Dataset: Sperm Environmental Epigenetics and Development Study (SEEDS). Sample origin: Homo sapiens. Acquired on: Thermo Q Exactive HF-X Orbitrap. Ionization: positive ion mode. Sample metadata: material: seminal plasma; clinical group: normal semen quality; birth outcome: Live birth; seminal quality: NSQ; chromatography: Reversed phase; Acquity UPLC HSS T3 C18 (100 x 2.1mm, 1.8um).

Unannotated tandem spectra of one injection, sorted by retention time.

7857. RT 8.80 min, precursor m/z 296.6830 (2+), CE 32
-----
299.0616[10000]
273.1884[4524]
250.1860[3743]
84.0445[2263]
281.0511[1997]
283.0301[1978]
273.6894[1639]
130.0501[1427]
250.6870[1343]
274.1873[963]
-----

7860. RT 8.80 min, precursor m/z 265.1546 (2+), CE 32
-----
256.1493[10000]
265.1545[7119]
233.1466[3999]
110.0713[2795]
242.1522[2700]
256.6511[2583]
199.0967[1327]
156.0768[1215]
167.0907[1105]
233.6493[1017]
-----

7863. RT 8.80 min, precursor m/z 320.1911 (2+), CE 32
-----
297.1886[10000]
320.1912[8223]
274.1857[7866]
297.6902[3613]
274.6879[2408]
110.0716[1447]
265.1806[1195]
251.1839[577]
103.0542[512]
131.0485[503]
-----

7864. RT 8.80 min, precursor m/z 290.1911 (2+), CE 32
-----
228.6647[10000]
219.6596[7275]
87.0554[5566]
211.1463[5254]
465.3332[4031]
220.1544[3889]
233.6564[3545]
419.3268[3511]
214.6674[3274]
205.6621[3062]
-----

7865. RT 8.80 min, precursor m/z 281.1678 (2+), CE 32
-----
272.1627[10000]
299.0617[8804]
60.0447[5215]
428.2872[4055]
272.6636[2375]
283.0333[1914]
410.2791[1851]
235.1615[1829]
456.2853[1815]
263.1606[1703]
-----

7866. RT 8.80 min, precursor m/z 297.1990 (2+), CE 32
-----
299.0617[10000]
273.6899[3325]
250.6865[2291]
281.0509[2051]
283.0301[1915]
84.0449[1133]
274.1896[960]
130.0505[841]
300.0624[768]
265.0172[583]
-----

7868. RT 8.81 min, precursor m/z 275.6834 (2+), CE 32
-----
275.6836[10000]
266.6778[1593]
252.6809[1260]
213.0994[1127]
110.0717[1080]
156.0771[981]
70.0652[682]
266.1631[622]
253.1837[459]
159.1168[456]
-----

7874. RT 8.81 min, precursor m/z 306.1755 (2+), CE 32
-----
283.1722[10000]
260.1675[3699]
219.8699[3539]
283.6743[3301]
221.8853[2922]
216.8746[2133]
75.1874[1876]
218.8642[1837]
52.6807[1671]
72.9271[1657]
-----

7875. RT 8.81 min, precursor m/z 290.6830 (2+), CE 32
-----
228.6648[10000]
219.6596[7642]
87.0554[5957]
211.1462[5913]
220.1549[4673]
465.3329[4104]
214.6673[3638]
233.6569[3616]
419.3273[3469]
99.0078[3167]
-----

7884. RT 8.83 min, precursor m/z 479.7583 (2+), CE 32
-----
201.1234[10000]
229.1184[5425]
86.0966[3618]
328.1864[3481]
84.0445[3215]
148.0607[3096]
258.1081[1886]
241.0817[1754]
102.0548[1644]
130.0499[1555]
-----

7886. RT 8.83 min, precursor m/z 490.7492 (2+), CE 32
-----
201.1236[10000]
752.3805[3893]
229.1186[2879]
653.3134[2324]
110.0716[2222]
86.0964[2207]
444.2869[1778]
540.2260[1239]
753.3854[1062]
72.0808[994]
-----

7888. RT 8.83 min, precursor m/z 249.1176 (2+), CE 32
-----
249.1140[10000]
86.0965[4443]
200.6098[3521]
384.1454[1738]
85.0288[1719]
191.6031[869]
400.2122[851]
192.0829[807]
315.1215[762]
287.1252[738]
-----

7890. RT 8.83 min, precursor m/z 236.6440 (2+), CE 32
-----
223.0636[10000]
207.0695[2226]
222.9785[1738]
73.0465[1243]
204.9635[828]
107.0518[799]
192.9642[698]
227.6382[652]
91.0563[635]
225.0795[623]
-----

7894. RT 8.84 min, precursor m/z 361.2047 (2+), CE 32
-----
84.0444[10000]
463.3156[4714]
343.1953[2059]
195.0773[1835]
102.0551[1472]
175.1203[1447]
334.1898[1433]
418.2954[1401]
352.2055[1323]
213.0876[1282]
-----

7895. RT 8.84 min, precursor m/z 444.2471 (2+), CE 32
-----
129.1023[10000]
545.3351[7136]
84.0807[6850]
110.0712[4240]
545.8383[4142]
116.0708[2876]
70.0653[2363]
398.2427[1965]
546.3438[1822]
84.0449[1557]
-----

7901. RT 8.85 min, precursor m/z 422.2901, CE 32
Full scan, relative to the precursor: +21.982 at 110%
-----
404.2759[10000]
81.0701[6962]
379.1952[6621]
84.0812[6362]
386.2094[6284]
99.0806[4326]
340.1992[3919]
110.0716[3886]
306.2036[3768]
390.2347[3592]
-----

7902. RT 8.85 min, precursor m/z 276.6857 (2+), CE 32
-----
60.0446[10000]
465.3324[9775]
420.3102[3713]
466.3347[2227]
276.6856[1558]
336.2491[1074]
421.3137[977]
208.8847[732]
253.6829[726]
447.3260[714]
-----

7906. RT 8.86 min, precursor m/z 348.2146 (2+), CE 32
-----
74.0601[10000]
465.3318[8975]
594.3751[7671]
84.0444[6001]
348.2133[4487]
420.3123[3789]
203.1030[3669]
466.3322[2908]
56.0497[2306]
595.3822[1960]
-----

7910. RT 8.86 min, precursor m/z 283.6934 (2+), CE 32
-----
465.3332[10000]
74.0600[7324]
420.3121[3745]
84.0442[2878]
56.0499[2434]
466.3354[2246]
72.0806[1722]
170.9135[1675]
198.9465[1559]
283.6932[1332]
-----

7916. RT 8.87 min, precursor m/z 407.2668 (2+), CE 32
-----
81.0699[10000]
99.0806[7004]
299.1992[6705]
363.2291[6412]
461.3033[5914]
389.1599[3696]
84.0807[3242]
462.3056[3131]
479.3105[3092]
380.2511[2741]
-----

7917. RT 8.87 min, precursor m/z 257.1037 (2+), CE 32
-----
242.9296[10000]
224.9195[2788]
84.9594[2596]
216.9125[1550]
260.9389[1417]
229.0121[1319]
182.9074[1139]
198.9028[1123]
200.9193[1021]
243.0163[891]
-----

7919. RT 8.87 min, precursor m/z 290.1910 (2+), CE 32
-----
218.8701[10000]
219.6599[9727]
228.6657[9268]
87.0549[6865]
273.1540[5605]
211.1481[5562]
233.6563[5464]
465.3232[5400]
220.1594[5142]
219.1568[5098]
-----

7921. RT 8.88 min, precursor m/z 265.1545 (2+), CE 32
-----
256.1493[10000]
265.1515[3772]
256.6520[3225]
199.0970[2761]
110.0716[1814]
247.1425[1461]
76.0393[1422]
436.2608[1304]
214.1214[916]
190.0921[912]
-----

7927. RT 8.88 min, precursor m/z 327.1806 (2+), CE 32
-----
136.0758[10000]
156.0769[8013]
110.0713[4175]
299.2010[3430]
472.2809[3071]
319.1395[3010]
318.1718[2812]
317.2107[2416]
301.1303[1602]
119.0494[1545]
-----

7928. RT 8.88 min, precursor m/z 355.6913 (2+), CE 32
-----
299.2008[10000]
195.0883[9775]
136.0756[9595]
110.0715[8335]
167.0930[5137]
346.6855[5029]
182.0817[3787]
317.2144[3679]
178.0625[3657]
376.1613[3621]
-----

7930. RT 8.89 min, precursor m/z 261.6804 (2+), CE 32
-----
465.3328[10000]
420.3109[4678]
466.3345[2761]
419.3214[1562]
447.3181[1394]
201.1623[1363]
84.0804[1320]
336.2539[1271]
207.1608[1246]
135.0128[1125]
-----

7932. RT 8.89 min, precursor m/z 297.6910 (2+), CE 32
-----
84.0445[10000]
300.0626[5237]
283.0316[3948]
281.0516[3556]
419.3286[3185]
130.0499[2956]
401.3154[2063]
383.3075[1783]
265.0211[1483]
336.2563[1258]
-----

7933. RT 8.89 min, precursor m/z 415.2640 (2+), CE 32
-----
461.3044[10000]
81.0698[9048]
99.0803[6167]
388.2438[5444]
84.0809[5078]
297.1839[4990]
379.2400[4607]
315.1958[3713]
86.0960[3440]
363.2243[2915]
-----

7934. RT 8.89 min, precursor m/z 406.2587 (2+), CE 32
-----
461.3018[10000]
81.0700[9574]
99.0804[5909]
297.1846[5430]
360.2182[5026]
363.2271[3911]
315.1997[3546]
84.0815[3180]
379.2439[3152]
388.2463[3061]
-----

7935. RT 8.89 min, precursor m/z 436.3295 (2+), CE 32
-----
112.1122[10000]
427.3235[9070]
84.0808[6472]
427.8258[3669]
299.1967[3534]
129.1382[3358]
519.4321[3220]
260.2173[3061]
418.3125[2490]
418.8093[2356]
-----
